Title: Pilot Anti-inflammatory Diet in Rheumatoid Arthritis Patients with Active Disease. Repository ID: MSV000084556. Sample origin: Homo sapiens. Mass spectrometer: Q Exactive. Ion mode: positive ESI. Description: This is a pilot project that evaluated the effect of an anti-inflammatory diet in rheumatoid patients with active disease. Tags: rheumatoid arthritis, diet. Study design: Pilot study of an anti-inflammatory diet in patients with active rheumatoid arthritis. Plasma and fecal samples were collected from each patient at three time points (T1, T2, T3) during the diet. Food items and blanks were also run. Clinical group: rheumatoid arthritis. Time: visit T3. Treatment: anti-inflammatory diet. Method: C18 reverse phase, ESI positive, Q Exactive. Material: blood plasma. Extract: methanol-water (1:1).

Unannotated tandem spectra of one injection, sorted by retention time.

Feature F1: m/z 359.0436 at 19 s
62.9824 6
132.0031 7
134.0188 4
138.0523 4
146.0186 3
160.0342 2
189.0609 2
199.9903 15
204.0240 11
226.0060 3
255.0323 7
257.0479 7
269.0480 46
271.0636 2
287.0586 14
301.0379 11
313.0378 2
315.0535 4
359.0432 100

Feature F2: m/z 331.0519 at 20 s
56.9647 23
80.9474 7
125.1075 11
142.0174 7
144.0331 5
164.0228 10
172.0280 5
181.0646 11
199.0751 25
200.0229 5
201.0545 8
211.1051 5
217.0854 9
225.0544 64
231.0650 6
243.0650 63
251.0328 5
261.0755 13
269.0441 35
287.0547 96
305.0653 33
331.0504 100

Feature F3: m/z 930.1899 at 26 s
63.0169 3
107.0623 4
132.0656 19
160.0603 84
293.0645 5
293.0974 100
617.0588 3
620.1380 3

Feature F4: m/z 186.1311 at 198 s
61.0111 39
62.9903 8
75.0266 24
77.0059 9
79.0215 54
81.0007 6
84.9602 15
93.0371 47
95.0163 34
103.0043 4
107.0526 13
121.0680 10
127.0937 5
135.0843 4
145.1039 28
163.1147 100
175.0316 10

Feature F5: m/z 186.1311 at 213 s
61.0111 39
62.9903 9
75.0267 22
77.0059 11
77.0894 5
79.0215 44
81.0009 7
83.0860 4
84.9604 5
93.0371 50
95.0162 26
107.0524 10
121.0679 6
127.0935 6
145.1042 23
163.1147 100
181.1255 6
186.1306 3

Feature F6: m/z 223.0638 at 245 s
84.9602 17
165.2036 16
177.0181 22
212.0402 16
223.0624 100

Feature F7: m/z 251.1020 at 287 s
57.0706 17
189.9196 5
195.1021 13
235.1174 6
251.1019 100

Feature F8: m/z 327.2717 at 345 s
55.9765 5
71.0664 6
72.0239 5
77.0059 23
77.1023 6
94.0700 6
95.0164 100
97.1015 9
220.9069 6
235.8957 8
240.8748 8
263.8903 21
327.2705 28

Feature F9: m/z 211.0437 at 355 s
83.0865 6
88.8669 6
118.9606 6
119.9573 100
120.9659 7
137.9677 28
152.0067 67
168.0764 8
169.0800 10
169.9848 8
185.9478 6
187.9951 19
206.7562 7

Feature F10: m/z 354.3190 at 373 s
57.0707 9
61.0112 50
62.9906 9
71.0863 23
75.0267 32
77.0061 33
79.0216 52
93.0371 55
95.0163 100
97.1018 11
107.0530 13
117.0732 69
121.0683 9
131.0887 64
135.0839 14
145.1046 7
147.0840 14
149.0994 10
308.9000 14
313.2910 44
331.3020 56
354.3174 9

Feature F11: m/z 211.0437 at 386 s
106.0267 3
119.9572 100
120.9654 7
137.9673 30
143.0385 3
151.0118 7
152.0066 52
160.9833 3
168.0769 7
169.0803 7
169.9837 6
187.9943 17

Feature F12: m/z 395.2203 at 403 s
116.9720 29
116.9846 19
131.0000 17
145.0157 20
157.0156 12
158.9951 26
167.0364 11
170.9950 14
173.0106 54
174.9898 60
177.0057 31
181.0522 16
185.0105 17
187.0260 18
189.0055 59
195.0683 12
199.0261 14
203.0213 18
209.0830 16
313.1664 34
331.1776 100
349.1881 49

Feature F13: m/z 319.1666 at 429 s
50.9045 5
102.0019 6
142.8786 6
205.8658 7
319.1664 100

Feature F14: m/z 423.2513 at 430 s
116.9723 26
116.9845 20
131.0002 14
143.0001 14
145.0157 23
157.0158 13
158.9949 24
170.9948 17
173.0105 45
174.9897 55
177.0057 42
181.0523 19
185.0100 18
187.0257 24
189.0054 74
191.0210 14
195.0681 16
199.0262 16
203.0205 28
341.1977 48
359.2086 100
377.2200 47

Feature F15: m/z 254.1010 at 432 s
152.0069 20
195.0123 100
227.1882 15
237.0197 16
254.1007 52

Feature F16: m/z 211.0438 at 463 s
77.1104 6
119.9574 8
137.9678 5
141.1792 3
150.0661 8
151.0115 12
151.0704 5
152.0065 100
168.0768 19
169.0806 16
170.0301 4
194.0174 3

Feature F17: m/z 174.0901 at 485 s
77.1113 6
92.0373 25
117.8596 5
133.0636 41
147.0793 8
174.0898 100

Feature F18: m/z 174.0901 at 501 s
92.0372 37
106.0528 7
133.0638 38
174.0898 100

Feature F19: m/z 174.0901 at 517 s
77.1097 6
92.0374 25
106.0526 5
133.0635 39
133.0728 5
138.0766 4
174.0901 100

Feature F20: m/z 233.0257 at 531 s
77.1061 9
83.0607 15
87.9774 55
104.0086 100
105.0040 15
147.0139 22
150.0657 20
152.9414 5
167.1137 5
217.2108 5

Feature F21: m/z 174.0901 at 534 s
70.0661 5
77.1064 13
92.0372 37
111.0558 6
133.0634 40
133.0730 7
174.0898 100

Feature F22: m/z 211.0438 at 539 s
67.0727 4
74.1070 6
77.1035 9
151.0110 12
152.0064 100
152.8139 6
169.0802 11
170.0299 18

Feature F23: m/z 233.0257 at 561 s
73.9754 4
77.0899 8
77.0948 6
83.0610 8
87.9774 48
104.0086 100
105.0042 14
142.1682 5
147.0139 35
150.0665 10

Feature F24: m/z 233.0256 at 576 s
68.8854 4
72.9462 4
77.0891 6
83.0609 7
87.9775 57
96.9233 4
104.0086 100
105.0039 14
147.0137 27
148.0863 7
150.0665 18
151.0692 7

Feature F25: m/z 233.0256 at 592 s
54.0660 3
63.9234 4
83.0608 8
87.9774 50
104.0085 100
105.0036 14
147.0140 22
148.8835 4
150.0655 10
151.0699 5
